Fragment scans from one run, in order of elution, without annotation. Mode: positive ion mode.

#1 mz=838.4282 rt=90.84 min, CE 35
strong (>30%): 531.4437 677.5188 709.4140 710.5204
medium (5-30%): 532.4854 678.5086 691.5519 692.4822 763.5071 764.4909

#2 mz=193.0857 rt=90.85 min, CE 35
strong (>30%): 163.0030 164.9743
medium (5-30%): 107.0156 135.0001

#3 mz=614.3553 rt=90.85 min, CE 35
strong (>30%): 531.3208 577.4662 595.4508 596.5759 605.2728
medium (5-30%): 530.5179 532.5527 541.3439 586.5474 597.3391

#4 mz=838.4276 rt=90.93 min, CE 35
strong (>30%): 677.5278 709.3914 710.3986
medium (5-30%): 531.4525 678.6089 691.5172 692.4140 763.4465 764.5259 820.4829

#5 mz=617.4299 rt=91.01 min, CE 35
strong (>30%): 288.2750 423.4960 599.5778
medium (5-30%): 409.3850 421.4340 461.4606 573.5074 575.5369 582.6283 600.6003

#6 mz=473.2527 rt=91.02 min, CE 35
strong (>30%): 329.2743 403.2842 421.3820 437.3098 455.2373
medium (5-30%): 301.1655 311.1600 391.3752 419.3537 454.5366

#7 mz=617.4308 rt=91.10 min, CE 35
strong (>30%): 288.2342 423.3897 599.6420
medium (5-30%): 388.2723 421.4936 461.5014 575.7579 582.6970 599.0378 600.4836

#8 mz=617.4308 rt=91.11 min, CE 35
strong (>30%): 288.2374 423.3767 599.6185
medium (5-30%): 289.2798 388.2473 421.3124 424.4845 461.5440 575.5992 600.5610

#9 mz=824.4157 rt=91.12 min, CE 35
strong (>30%): 463.4033 499.3574 574.4986 592.3351 628.4869 646.4097 703.5488 749.5864 805.7991 806.5901

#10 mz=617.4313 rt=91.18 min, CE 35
strong (>30%): 288.2319 423.4001 599.6069
medium (5-30%): 388.3755 421.4966 461.3981 573.6028 575.5373 582.5200 600.5551

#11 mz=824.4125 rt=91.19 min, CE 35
strong (>30%): 517.3870 574.3997 592.5113 646.5003 703.4622 749.4582 806.5390
medium (5-30%): 463.4905 672.4770 796.5176

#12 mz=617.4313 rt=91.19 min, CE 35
strong (>30%): 288.2518 423.4338 599.5698
medium (5-30%): 289.2355 421.4907 424.4200 461.4030 575.5606 585.4813 600.6022

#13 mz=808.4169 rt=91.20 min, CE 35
strong (>30%): 496.4288 790.4034
medium (5-30%): 286.1747 419.2920 558.4777 560.2033 612.5168 630.5270 715.5671 733.4955

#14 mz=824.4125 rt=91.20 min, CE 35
strong (>30%): 463.3915 574.5366 646.4207 647.5590 703.4001 749.5251 806.6011 807.6124
medium (5-30%): 499.3840 678.4088

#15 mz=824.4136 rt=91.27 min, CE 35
strong (>30%): 574.4262 646.3991 703.5579 731.5213 749.4755 805.9807 806.6992
medium (5-30%): 463.4363 592.5251 796.5704

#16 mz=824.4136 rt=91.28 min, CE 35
strong (>30%): 517.4230 574.4623 592.3621 646.3965 647.4151 678.4661 703.4506 749.4830 806.4731 807.5228

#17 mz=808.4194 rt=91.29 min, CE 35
strong (>30%): 789.8826 790.5245
medium (5-30%): 419.2172 516.3122 560.3810 612.6446 661.4808 687.5970 715.4568 733.2774

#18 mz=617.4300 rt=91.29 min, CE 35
strong (>30%): 288.2154 423.3423 424.3149 599.5124 600.5743
medium (5-30%): 289.1964 461.4360 465.5492 575.5895 582.7179

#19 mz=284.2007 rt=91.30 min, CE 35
strong (>30%): 157.1121 256.2108
medium (5-30%): 130.0478 156.0723 184.0887 186.1335 200.0634 248.3096 266.2167 267.2162

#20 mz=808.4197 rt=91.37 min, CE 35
strong (>30%): 790.4497
medium (5-30%): 329.2433 496.5862 517.3016 646.5859 661.3295 687.5100 715.4633 733.4749 789.6548

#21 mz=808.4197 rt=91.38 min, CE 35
strong (>30%): 790.4997 791.4556
medium (5-30%): 329.1985 419.2185 496.4719 497.5804 517.3894 661.7208 715.4943 716.5139

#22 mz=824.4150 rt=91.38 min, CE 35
strong (>30%): 445.3747 463.4261 574.4621 646.4314 647.5864 703.5574 749.4765 796.6037 806.5135 807.5817

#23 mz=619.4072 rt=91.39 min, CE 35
strong (>30%): 289.3622 409.3463 423.3862 424.4326 425.3199 600.6763 601.4435
medium (5-30%): 288.1647 583.7742 602.5628

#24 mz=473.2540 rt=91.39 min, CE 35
strong (>30%): 193.1986 311.3327 314.2065 381.0295 403.2728 419.2626 421.3663 437.3769 454.5264 455.3438

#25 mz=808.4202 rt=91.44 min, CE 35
strong (>30%): 790.4645 791.4690
medium (5-30%): 274.2128 329.1445 496.5636 540.5998 661.4275 715.5242 716.4847 733.4811

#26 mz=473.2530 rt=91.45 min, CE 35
strong (>30%): 193.1294 245.1817 273.2364 286.2282 287.3076 296.2450 297.2378 340.2990 403.2354 455.2452

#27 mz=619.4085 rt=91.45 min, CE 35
strong (>30%): 425.3292 601.3321
medium (5-30%): 289.3613 409.2986 411.3175 423.3674 505.0405 587.6357 600.4492 602.4652

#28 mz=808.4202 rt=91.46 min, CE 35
strong (>30%): 791.4454 792.4480
medium (5-30%): 329.1514 516.4383 661.6239 662.4167 680.2371 716.5229 717.5059 734.6286

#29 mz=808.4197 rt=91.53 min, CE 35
strong (>30%): 790.4686
medium (5-30%): 329.2119 643.3082 646.4783 661.4456 679.3137 715.5091 733.3998 791.4979
weak (<5%): 540.4626

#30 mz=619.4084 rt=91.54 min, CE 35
strong (>30%): 425.2247 601.5206
medium (5-30%): 409.3134 423.4738 517.6031 573.5312 583.4135 587.3729 600.5530
weak (<5%): 602.5486

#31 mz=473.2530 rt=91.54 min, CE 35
strong (>30%): 193.1722 227.0979 245.1421 247.1509 287.1406 296.2300 297.2376 314.2023 315.1900 340.2816

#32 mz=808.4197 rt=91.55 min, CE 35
strong (>30%): 791.5101 792.5031
medium (5-30%): 541.3331 662.4782 716.5190 717.4921 734.3023
weak (<5%): 329.2909 644.4393 647.5679

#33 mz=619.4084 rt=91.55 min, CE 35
strong (>30%): 409.3212 425.3602 426.4344 601.4305 602.4871
medium (5-30%): 423.3818 424.7380 576.5052 587.6829 603.4250

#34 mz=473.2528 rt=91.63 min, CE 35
strong (>30%): 193.0994 227.1414 245.1277 273.1791 296.2443 297.2611 314.2320 315.2683 340.2904 381.2853

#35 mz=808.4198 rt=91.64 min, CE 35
strong (>30%): 791.4781 792.4758
medium (5-30%): 541.3455 644.8398 662.4710 663.5745 680.3522 716.4017 717.4528 734.4321

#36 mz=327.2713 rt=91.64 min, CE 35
strong (>30%): 309.2692 310.2806
medium (5-30%): 129.0514 213.1370 227.0398 250.2249 282.2296 291.2904
weak (<5%): 281.1902 300.1712

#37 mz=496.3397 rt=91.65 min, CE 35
strong (>30%): 478.4442
medium (5-30%): 184.1268
weak (<5%): 479.2180

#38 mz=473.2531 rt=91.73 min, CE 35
strong (>30%): 193.0760 245.1327 248.1666 273.2133 286.3138 296.2473 297.2199 314.2174 315.2152 340.2539

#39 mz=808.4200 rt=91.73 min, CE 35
strong (>30%): 790.4094
medium (5-30%): 540.2972 612.5031 643.5020 661.3898 679.2918 715.5403 733.5112 772.4894
weak (<5%): 329.3433

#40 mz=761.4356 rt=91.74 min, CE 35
strong (>30%): 409.3762
medium (5-30%): 391.2217 743.7025
weak (<5%): 392.2344 434.3295 563.4005 743.0462 744.4724

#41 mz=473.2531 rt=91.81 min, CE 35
strong (>30%): 193.0924 203.1416 273.1897 296.3119 311.1758 314.2181 315.3092 339.3652 340.2930 381.3521

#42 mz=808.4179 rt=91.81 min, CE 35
strong (>30%): 790.5801
medium (5-30%): 496.5875 612.6328 643.5685 661.3137 678.9951 715.5613 733.5240 746.6567 789.8597

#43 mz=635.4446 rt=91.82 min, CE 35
strong (>30%): 425.2903
medium (5-30%): 313.2410 493.4413 494.4957 591.3253 616.5489 617.5063
weak (<5%): 407.3282 592.2558

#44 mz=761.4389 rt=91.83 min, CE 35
strong (>30%): 409.3259
medium (5-30%): 391.4362 743.5464
weak (<5%): 392.4301 434.4156 701.6138 744.6796

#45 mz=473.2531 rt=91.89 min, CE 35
strong (>30%): 193.1068 227.1410 247.1620 296.2405 297.2646 314.3224 339.1909 340.2801 381.3491 455.3384

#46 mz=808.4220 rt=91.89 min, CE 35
strong (>30%): 790.5561
medium (5-30%): 496.5994 540.5367 558.4975 612.6005 661.3492 679.3358 715.5689 733.3688 789.7388

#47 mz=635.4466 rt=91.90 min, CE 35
strong (>30%): 425.2712
medium (5-30%): 313.3754 493.4180 494.4649 616.4965 617.5002
weak (<5%): 575.4916 591.2970

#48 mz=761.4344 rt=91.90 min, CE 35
strong (>30%): 409.2931
medium (5-30%): 391.3449 743.6459
weak (<5%): 350.2542 392.3689 434.2985 563.4742 701.4116 742.8798 744.5395

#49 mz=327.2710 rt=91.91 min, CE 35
strong (>30%): 309.3058 310.2821
medium (5-30%): 129.0477 143.0037 213.1335 227.1920 249.1764 250.1752 291.2315 292.2891

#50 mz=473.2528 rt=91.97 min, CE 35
strong (>30%): 193.1564 245.2337 273.1681 296.1938 314.2309 339.2635 340.2189 367.2648 381.2736 455.2968

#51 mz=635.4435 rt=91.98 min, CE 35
strong (>30%): 425.3007
medium (5-30%): 493.4453 494.4910 616.5359 617.5422
weak (<5%): 313.2847 589.0906 591.3847

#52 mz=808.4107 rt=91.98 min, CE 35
strong (>30%): 789.7897 790.5093
medium (5-30%): 496.4719 612.4649 661.4186 705.5391 715.4959 733.6412 746.4899 772.5289

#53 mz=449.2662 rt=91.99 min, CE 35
strong (>30%): 431.3360
medium (5-30%): 233.1022 277.2881 298.9782 337.2966 361.3348 375.2600 391.4155 413.3935 432.2160

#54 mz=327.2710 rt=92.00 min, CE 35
strong (>30%): 309.2531 310.2632
medium (5-30%): 129.0561 213.1409 214.2256 227.1036 228.1961 249.0486 250.2084 291.3378

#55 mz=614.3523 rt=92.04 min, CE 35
strong (>30%): 568.4796 595.4422 596.5533
medium (5-30%): 282.1963 283.1471 527.5563 555.2530 567.7305 569.5887 597.4977

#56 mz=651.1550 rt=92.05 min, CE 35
strong (>30%): 271.0789 519.1300
medium (5-30%): 565.3138 618.4443 632.5707 633.5481
weak (<5%): 424.4133 433.1401 509.5561 619.5323

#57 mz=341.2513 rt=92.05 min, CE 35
strong (>30%): 323.2910
medium (5-30%): 191.1158 229.1211 247.1505 305.2525
weak (<5%): 121.0456 169.0888 173.0913 228.0941 313.2202

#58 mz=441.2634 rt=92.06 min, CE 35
strong (>30%): 407.3034
medium (5-30%): 297.2690 405.2536 423.3848 424.2614
weak (<5%): 213.1102 239.1510 315.2608 367.8928 395.1538

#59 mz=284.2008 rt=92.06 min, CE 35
strong (>30%): 156.0246 157.0294 256.2114 266.0897
medium (5-30%): 130.0563 158.1172 186.1514 200.1800 248.2731 267.2110

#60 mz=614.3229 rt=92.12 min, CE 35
strong (>30%): 525.3464 568.3658 578.4263 581.7055 595.5581 596.5490 597.4116
medium (5-30%): 393.1814 553.3780 567.7363

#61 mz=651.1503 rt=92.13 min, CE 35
strong (>30%): 271.1447 519.1381
medium (5-30%): 433.0752 632.5255 633.5630
weak (<5%): 403.2214 410.4566 509.4843 565.0864 618.4785

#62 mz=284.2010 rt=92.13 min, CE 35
strong (>30%): 157.0087 256.1826 266.2437
medium (5-30%): 129.9980 156.0332 158.1124 186.1733 200.1698 248.2554 267.1816

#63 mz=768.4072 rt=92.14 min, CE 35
strong (>30%): 305.2058 337.1339 639.3531 750.6727
medium (5-30%): 541.7483 621.3056 693.4872 735.6276 736.5231 749.6788

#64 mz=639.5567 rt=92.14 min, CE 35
strong (>30%): 389.3104 407.0364 621.0106 621.6391
medium (5-30%): 371.4349 387.2281 388.2071 565.0804 607.5543 611.5877

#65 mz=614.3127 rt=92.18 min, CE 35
strong (>30%): 568.2676 595.4418 596.5219 597.5092
medium (5-30%): 351.0842 467.2422 552.8294 553.6974 565.7488 581.4639

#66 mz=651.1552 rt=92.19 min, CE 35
strong (>30%): 271.1590 519.2608
medium (5-30%): 433.1542 632.4614 633.6218
weak (<5%): 410.3901 475.2468 501.2177 565.3284 615.4066

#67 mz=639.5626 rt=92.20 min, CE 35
strong (>30%): 371.3644 389.2224 406.8577 620.9660 621.6281
medium (5-30%): 369.2132 387.0474 407.5015 451.3318 611.6115

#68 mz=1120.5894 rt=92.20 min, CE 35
strong (>30%): 584.2119 876.6650 955.6859 1035.9821 1060.0590 1087.5603 1101.9834
medium (5-30%): 815.9344 990.4968 1102.7065

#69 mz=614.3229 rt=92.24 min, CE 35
strong (>30%): 568.6550 595.3854 596.3739 597.2452
medium (5-30%): 417.3638 425.2988 527.3686 540.7789 567.7867 578.4403

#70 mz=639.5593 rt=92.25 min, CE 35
strong (>30%): 371.3737 389.3583 407.0470 620.6732 621.5645
medium (5-30%): 369.2793 387.2214 388.6729 611.6993 622.4110

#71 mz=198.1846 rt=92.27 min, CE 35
strong (>30%): 69.0033 81.0283 83.0764 93.0661 95.0463 96.9954 100.0013 107.1008 111.0644 120.9960

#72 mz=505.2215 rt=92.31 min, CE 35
strong (>30%): 383.3320 487.3670
medium (5-30%): 223.1848 244.9927 263.1922 399.2028 445.4929 447.4594 486.6817 488.3197

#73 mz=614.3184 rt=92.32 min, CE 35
strong (>30%): 568.4205 595.5803 596.6069
medium (5-30%): 356.9154 380.4520 525.4620 539.3349 567.2788 577.7330 581.3602

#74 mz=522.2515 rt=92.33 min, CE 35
strong (>30%): 184.0972 504.5295 505.3185
medium (5-30%): 503.5795
weak (<5%): 293.3330 349.3791 384.9669 390.2822 463.5656 485.4474

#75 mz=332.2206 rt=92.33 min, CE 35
strong (>30%): 272.2433 300.1825 304.2603
medium (5-30%): 149.1485 154.0892 231.1887 314.2411
weak (<5%): 148.1937 233.2480 282.3403

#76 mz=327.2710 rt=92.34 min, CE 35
strong (>30%): 309.2550 310.3539
medium (5-30%): 128.9704 143.0486 213.1043 214.1150 249.1563 250.1735 282.2767 291.2579

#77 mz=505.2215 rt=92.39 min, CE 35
strong (>30%): 383.2175 487.2971
medium (5-30%): 223.1400 245.1740 263.0909 381.1601 399.0470 447.4926 459.3965 488.2477

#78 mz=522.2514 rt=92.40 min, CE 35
strong (>30%): 184.0089 504.4070 505.3009
weak (<5%): 301.0173 463.4329

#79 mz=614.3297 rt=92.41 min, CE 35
strong (>30%): 525.4498 539.3483 553.4280 567.8989 595.3908 596.4962
medium (5-30%): 472.4236 579.6526 581.6068 597.5417

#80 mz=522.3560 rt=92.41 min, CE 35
strong (>30%): 184.0145 504.5550 505.3152
medium (5-30%): 337.2756 503.8283
weak (<5%): 301.0977

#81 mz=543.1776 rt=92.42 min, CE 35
strong (>30%): 524.5284 525.4263
medium (5-30%): 367.2087 376.2598 397.4642 415.2258 480.4202 493.1168 499.5899 509.2232

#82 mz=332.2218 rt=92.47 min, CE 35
strong (>30%): 272.1983 300.1845 304.2615
medium (5-30%): 149.0266 154.0390 314.2989
weak (<5%): 96.0007 194.2162 244.2361 282.2131

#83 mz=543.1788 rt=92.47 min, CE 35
strong (>30%): 524.3757 525.4223
medium (5-30%): 339.3285 375.2873 381.2136 415.3273 482.4265 483.2478 493.3232 506.5779

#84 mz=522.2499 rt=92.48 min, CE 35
strong (>30%): 184.0759 504.4604
medium (5-30%): 503.4363 505.2856
weak (<5%): 301.1260 337.3598 461.3465

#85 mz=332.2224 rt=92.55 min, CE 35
strong (>30%): 272.1940 300.2016 304.2673
medium (5-30%): 149.0347 153.9978 314.3358
weak (<5%): 122.0061 180.0025 194.1725 282.1723

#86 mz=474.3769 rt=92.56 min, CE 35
strong (>30%): 456.5038
medium (5-30%): 236.1721

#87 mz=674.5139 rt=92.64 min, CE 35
strong (>30%): 573.4946 614.6037 615.6293
medium (5-30%): 344.3331 555.5054 632.5355 656.4861
weak (<5%): 284.2131 383.3636 545.6425

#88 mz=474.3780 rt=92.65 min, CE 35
strong (>30%): 456.4676
medium (5-30%): 236.1999

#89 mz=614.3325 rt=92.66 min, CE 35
strong (>30%): 595.4361 596.4992 597.4860
medium (5-30%): 453.3925 467.2566 530.6857 553.6084 567.4686 578.2315 581.2097

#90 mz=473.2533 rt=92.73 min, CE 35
strong (>30%): 193.1508 245.1014 273.2363 286.2257 296.2871 314.3647 315.2677 339.2283 340.2975 455.3553

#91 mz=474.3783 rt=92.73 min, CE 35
strong (>30%): 456.4826
medium (5-30%): 236.1733

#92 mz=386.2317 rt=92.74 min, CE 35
strong (>30%): 284.1936 326.3285 344.2781
medium (5-30%): 216.2460 218.1728 302.3717
weak (<5%): 242.2191 368.3543

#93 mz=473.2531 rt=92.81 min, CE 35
strong (>30%): 193.1075 245.2264 273.1714 296.2037 297.2833 311.2597 314.3057 315.2224 339.3212 340.2723

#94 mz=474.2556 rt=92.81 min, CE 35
strong (>30%): 456.4335
medium (5-30%): 236.2459 315.2865
weak (<5%): 203.1371 245.1537 286.2596 296.1806 314.2103 340.2626 381.2676

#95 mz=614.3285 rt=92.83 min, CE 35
strong (>30%): 554.6042 567.5358 595.5383 596.4221 597.3069
medium (5-30%): 353.3550 467.3580 525.5777 553.5468 564.3121

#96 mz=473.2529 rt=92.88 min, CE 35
strong (>30%): 193.1836 245.1143 273.1921 287.3034 296.1695 314.2136 315.3148 339.2686 340.2250 381.3382

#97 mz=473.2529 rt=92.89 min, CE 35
strong (>30%): 456.4267
medium (5-30%): 193.1502 236.1465 245.1806 273.2290 296.2421 314.2204 315.3291 340.2618 381.1613

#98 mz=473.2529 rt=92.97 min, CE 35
strong (>30%): 456.4773
medium (5-30%): 193.1315 227.0783 245.1706 273.2626 287.2590 296.3278 297.3584 314.2598 340.2414

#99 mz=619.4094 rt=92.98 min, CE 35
strong (>30%): 409.3128 410.3129 425.4021 600.6724 601.5995
medium (5-30%): 411.3828 424.5067 466.3773 559.5577 587.4792

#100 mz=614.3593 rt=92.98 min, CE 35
strong (>30%): 595.4423 596.5414
medium (5-30%): 282.2275 530.6425 553.5427 555.5219 567.6559 568.4740 572.3789 577.7092

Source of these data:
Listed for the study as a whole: Petroselinum crispum, blank sample
Acquired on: LTQ-FT (Thermo Fisher Scientific)
Sample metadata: organism: Petroselinum crispum; tissue: root; cultivar: Paramount; treatment: cultivation shelf grown
Title: LC-MS analysis of parsley
Accession: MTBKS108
